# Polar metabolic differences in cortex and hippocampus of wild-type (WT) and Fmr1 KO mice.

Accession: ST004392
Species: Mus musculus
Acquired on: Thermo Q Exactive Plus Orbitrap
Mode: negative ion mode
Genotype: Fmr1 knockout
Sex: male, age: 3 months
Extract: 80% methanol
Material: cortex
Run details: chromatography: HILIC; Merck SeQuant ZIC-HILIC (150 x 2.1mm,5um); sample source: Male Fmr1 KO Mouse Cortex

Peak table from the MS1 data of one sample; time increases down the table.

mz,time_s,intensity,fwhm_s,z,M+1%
507.150,499,3.7e4,8,-,-
602.141,499,3.3e4,8,-,-
125.034,500,2.8e5,13,-,-
84.044,500,1.8e5,14,-,-
493.053,500,1.4e5,7,-,-
276.132,500,1.1e5,10,-,-
302.055,500,9.0e4,14,-,-
213.051,500,8.8e4,6,-,-
294.029,500,8.8e4,11,-,-
364.091,500,8.4e4,13,-,-
255.077,500,7.4e4,6,-,-
514.108,500,7.3e4,10,-,-
285.073,500,7.1e4,10,-,-
162.957,500,7.0e4,21,-,-
307.067,500,6.0e4,7,-,-
733.211,500,5.8e4,6,-,-
107.049,500,5.3e4,10,-,-
356.149,500,4.6e4,7,-,-
114.019,500,4.6e4,6,-,-
229.029,500,3.9e4,4,-,-
294.994,500,3.0e4,4,-,-
313.113,501,1.7e5,7,-,-
433.113,501,4.1e4,8,-,-
314.079,501,3.6e4,7,-,-
121.028,502,3.5e5,150,-,-
101.071,502,3.4e5,16,-,-
99.044,502,2.3e5,17,-,-
183.040,502,1.2e5,17,-,-
243.062,502,8.4e4,16,-,-
259.057,502,7.1e4,14,-,-
116.034,502,5.9e4,7,-,-
303.103,502,5.7e4,12,-,-
254.034,502,4.8e4,8,-,-
436.114,502,4.4e4,6,-,-
91.039,502,4.2e4,13,-,-
439.093,502,3.5e4,4,-,-
241.012,502,3.5e4,8,-,-
356.051,502,3.2e4,9,-,-
316.035,502,2.1e5,10,-,-
427.114,502,1.0e5,8,-,-
511.161,502,6.5e4,8,-,-
335.046,502,5.4e4,10,-,-
167.043,503,3.1e5,14,-,-
247.039,503,2.4e5,16,1,13
165.019,503,1.5e5,13,-,-
381.110,503,1.4e5,17,1,23
298.024,503,9.5e4,8,-,-
372.054,503,9.4e4,10,-,-
102.018,503,8.1e4,31,-,-
146.081,503,5.9e4,6,-,-
159.102,503,5.9e4,6,-,-
313.071,503,5.7e4,6,-,-
169.061,503,5.6e4,7,-,-
618.068,503,4.8e4,6,-,-
233.191,503,4.2e4,4,-,-
438.117,503,3.5e4,7,-,-
433.039,503,3.4e4,8,-,-
285.271,503,3.0e4,49,-,-
454.094,503,3.0e4,6,-,-
636.176,503,7.1e4,6,-,-
365.135,504,3.3e5,16,1,25
522.088,504,3.1e5,10,1,19
292.059,504,2.6e5,11,-,-
505.107,504,2.6e5,8,1,10
490.151,504,1.3e5,16,-,-
204.051,504,1.3e5,10,-,-
653.141,504,1.2e5,11,1,36
129.054,504,9.9e4,17,-,-
367.052,504,7.5e4,11,-,-
321.130,504,5.1e4,30,-,-
470.061,504,4.2e4,4,-,-
308.032,504,3.3e4,8,-,-
253.002,505,1.8e5,10,-,-
473.077,505,7.1e4,6,-,-
380.092,505,5.9e4,8,-,-
630.122,506,2.7e5,7,1,19
127.004,506,2.1e5,17,-,-
721.101,506,1.9e5,10,-,-
234.991,506,1.2e5,13,-,-
270.077,506,1.2e5,6,-,-
281.045,506,8.8e4,17,-,-
665.069,506,8.2e4,11,-,-
423.095,506,7.3e4,7,-,-
380.073,506,7.0e4,10,-,-
319.048,506,4.7e4,7,-,-
417.061,506,4.0e4,10,-,-
272.045,506,3.2e4,4,-,-
596.086,506,1.4e5,11,-,-
249.055,506,7.8e4,23,-,-
200.056,507,2.5e5,21,-,-
189.003,507,1.9e5,10,-,-
175.049,507,1.2e5,7,-,-
257.176,507,3.8e4,16,-,-
378.073,508,1.6e5,11,-,-
390.048,508,8.9e4,8,-,-
374.053,508,7.0e4,8,-,-
357.027,508,6.8e4,10,-,-
71.012,509,3.3e5,11,-,-
375.038,509,2.9e5,18,-,-
113.034,509,1.5e5,17,-,-
